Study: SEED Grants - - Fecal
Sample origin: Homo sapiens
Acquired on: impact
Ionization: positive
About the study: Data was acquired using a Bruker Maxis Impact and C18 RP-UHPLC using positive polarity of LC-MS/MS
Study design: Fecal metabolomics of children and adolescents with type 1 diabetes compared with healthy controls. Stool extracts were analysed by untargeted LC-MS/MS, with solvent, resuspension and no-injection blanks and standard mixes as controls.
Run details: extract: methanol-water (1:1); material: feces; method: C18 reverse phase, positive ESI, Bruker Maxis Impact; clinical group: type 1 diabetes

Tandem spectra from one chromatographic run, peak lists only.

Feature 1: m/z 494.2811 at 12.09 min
494.280(100)
158.968(92)
90.978(50)
226.957(48)
492.462(6)

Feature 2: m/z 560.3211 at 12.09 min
560.320(100)
226.955(12)
158.967(9)
216.928(9)
557.320(7)
557.656(4)
218.924(3)
557.993(2)
558.324(2)
537.304(2)

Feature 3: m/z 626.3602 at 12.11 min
626.361(100)
226.956(11)
216.928(6)
158.969(4)
623.042(4)
613.357(4)
624.696(3)
613.188(3)
613.521(3)
624.039(2)

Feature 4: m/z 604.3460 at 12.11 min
604.347(100)
601.348(8)
601.679(5)
226.956(5)
601.596(4)
158.969(4)
602.013(3)
591.341(2)
265.966(2)
129.990(2)

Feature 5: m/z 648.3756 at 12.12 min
648.375(100)
337.112(21)
645.367(5)
645.712(4)
635.535(4)
634.571(4)
635.204(4)
226.955(3)
635.369(3)
338.114(3)

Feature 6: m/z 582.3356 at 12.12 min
582.333(100)
557.651(13)
557.317(13)
226.958(11)
580.667(9)
556.647(9)
158.970(8)
557.989(8)
556.987(6)
243.945(4)

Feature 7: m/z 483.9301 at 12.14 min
483.930(100)
481.258(18)
158.965(13)
90.976(8)
482.270(7)
216.920(6)
450.251(5)

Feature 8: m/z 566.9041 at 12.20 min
226.959(100)
158.970(54)
90.980(20)
166.096(6)
362.938(5)
144.082(5)
227.963(4)
133.090(4)
563.939(4)
177.119(4)

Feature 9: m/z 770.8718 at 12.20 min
226.959(100)
757.856(27)
757.656(25)
740.244(23)
362.939(22)
758.057(22)
731.236(21)
731.438(20)
740.045(19)
158.970(17)

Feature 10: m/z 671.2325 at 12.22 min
669.590(100)
669.390(59)
657.385(34)
657.549(32)
133.089(30)
660.581(25)
660.784(25)
166.095(24)
660.986(23)
144.081(22)

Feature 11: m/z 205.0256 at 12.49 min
84.960(100)
174.986(36)
98.987(34)
116.997(27)
135.010(27)
163.005(18)
102.970(18)
144.994(15)
156.975(14)
150.984(14)
